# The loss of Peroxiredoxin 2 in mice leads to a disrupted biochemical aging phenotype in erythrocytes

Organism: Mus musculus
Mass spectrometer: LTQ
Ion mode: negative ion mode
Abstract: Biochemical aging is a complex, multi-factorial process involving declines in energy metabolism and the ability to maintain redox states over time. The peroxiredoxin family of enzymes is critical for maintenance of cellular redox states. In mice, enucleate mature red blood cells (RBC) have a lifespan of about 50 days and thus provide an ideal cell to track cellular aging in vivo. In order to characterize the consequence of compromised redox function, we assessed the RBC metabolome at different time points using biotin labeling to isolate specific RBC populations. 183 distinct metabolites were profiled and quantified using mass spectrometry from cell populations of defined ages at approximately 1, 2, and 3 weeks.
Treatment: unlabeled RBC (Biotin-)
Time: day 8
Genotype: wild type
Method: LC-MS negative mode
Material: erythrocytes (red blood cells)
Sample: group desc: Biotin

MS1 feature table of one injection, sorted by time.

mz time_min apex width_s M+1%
328.6 4.68 3.9e3 8 -
315.1 4.68 3.3e3 8 -
396.5 4.68 2.6e3 5 -
400.0 4.68 2.2e3 9 -
604.5 4.68 2.0e3 5 -
572.8 4.68 1.6e3 2 -
463.3 4.68 1.4e3 4 -
481.7 4.68 1.4e3 5 -
232.1 4.69 3.3e3 35 -
363.0 4.69 2.6e3 5 -
341.0 4.69 2.3e3 5 -
504.2 4.69 2.1e3 5 54
240.4 4.69 1.6e3 4 -
408.7 4.69 1.6e3 3 -
629.8 4.69 1.4e3 7 64
415.6 4.69 1.4e3 6 -
524.1 4.70 1.0e4 2 35
350.8 4.70 3.1e3 8 -
537.8 4.70 1.9e3 4 -
409.5 4.70 1.5e3 9 -
411.9 4.70 1.5e3 5 -
342.5 4.70 1.5e3 7 -
440.2 4.70 4.4e3 7 -
268.5 4.70 3.4e3 4 -
366.6 4.70 2.4e3 10 -
578.5 4.70 2.0e3 4 -
350.4 4.70 2.0e3 7 -
560.3 4.70 1.7e3 9 -
448.6 4.70 1.5e3 13 -
565.9 4.70 1.5e3 12 -
523.1 4.71 2.2e3 3 -
542.1 4.71 2.2e3 5 -
586.8 4.71 2.0e3 3 -
410.8 4.71 1.6e3 4 -
430.8 4.71 1.5e3 2 -
682.4 4.71 1.5e3 7 -
419.3 4.71 1.5e3 13 -
690.1 4.71 1.4e3 3 -
349.1 4.71 1.4e3 6 -
592.3 4.72 3.0e3 4 54
384.7 4.72 1.7e3 6 -
423.2 4.72 1.6e3 3 -
485.0 4.72 1.5e3 5 -
192.1 4.73 6.2e3 3 -
272.6 4.73 2.8e3 3 -
479.5 4.73 2.1e3 5 -
502.8 4.73 2.1e3 5 -
374.0 4.73 1.9e3 7 -
543.0 4.73 1.9e3 4 -
348.3 4.73 1.8e3 10 -
343.5 4.73 1.8e3 4 -
394.5 4.73 1.5e3 5 -
271.2 4.74 4.4e3 17 -
591.9 4.74 3.9e3 6 -
387.5 4.74 3.2e3 9 -
327.7 4.74 2.5e3 3 -
462.3 4.74 2.4e3 6 -
344.6 4.74 2.2e3 4 -
421.0 4.74 2.1e3 6 -
250.2 4.74 2.1e3 3 -
468.6 4.74 2.0e3 3 -
324.0 4.74 1.8e3 1 -
478.3 4.74 1.7e3 4 -
471.8 4.74 1.6e3 2 -
449.9 4.74 1.5e3 4 -
495.7 4.74 1.4e3 7 -
436.6 4.74 3.9e3 5 -
202.2 4.74 2.5e3 17 -
345.6 4.74 2.1e3 7 -
397.8 4.74 1.8e3 4 -
403.0 4.74 1.5e3 5 -
532.1 4.74 1.4e3 3 -
519.5 4.74 1.4e3 6 -
356.7 4.75 6.5e3 28 -
288.2 4.75 3.0e3 3 -
522.8 4.75 1.6e3 5 -
458.4 4.75 1.5e3 4 -
429.6 4.75 1.5e3 3 -
676.8 4.75 1.5e3 5 -
417.8 4.76 2.9e3 6 -
791.0 4.76 2.6e3 3 54
501.7 4.76 2.4e3 4 -
353.3 4.76 1.8e3 5 -
564.1 4.76 1.7e3 4 -
480.4 4.76 1.7e3 11 -
459.6 4.76 1.7e3 5 -
478.9 4.76 1.6e3 4 -
585.1 4.76 1.6e3 3 -
446.7 4.76 1.6e3 4 -
296.3 4.76 2.4e3 11 -
403.8 4.76 2.2e3 3 -
450.7 4.76 2.2e3 7 -
438.2 4.76 2.1e3 3 -
482.6 4.76 1.9e3 8 -
463.8 4.76 1.9e3 7 -
427.4 4.76 1.7e3 4 -
538.5 4.76 1.7e3 4 -
385.7 4.76 1.4e3 3 -
368.8 4.77 2.8e3 5 -
384.2 4.77 2.3e3 4 -
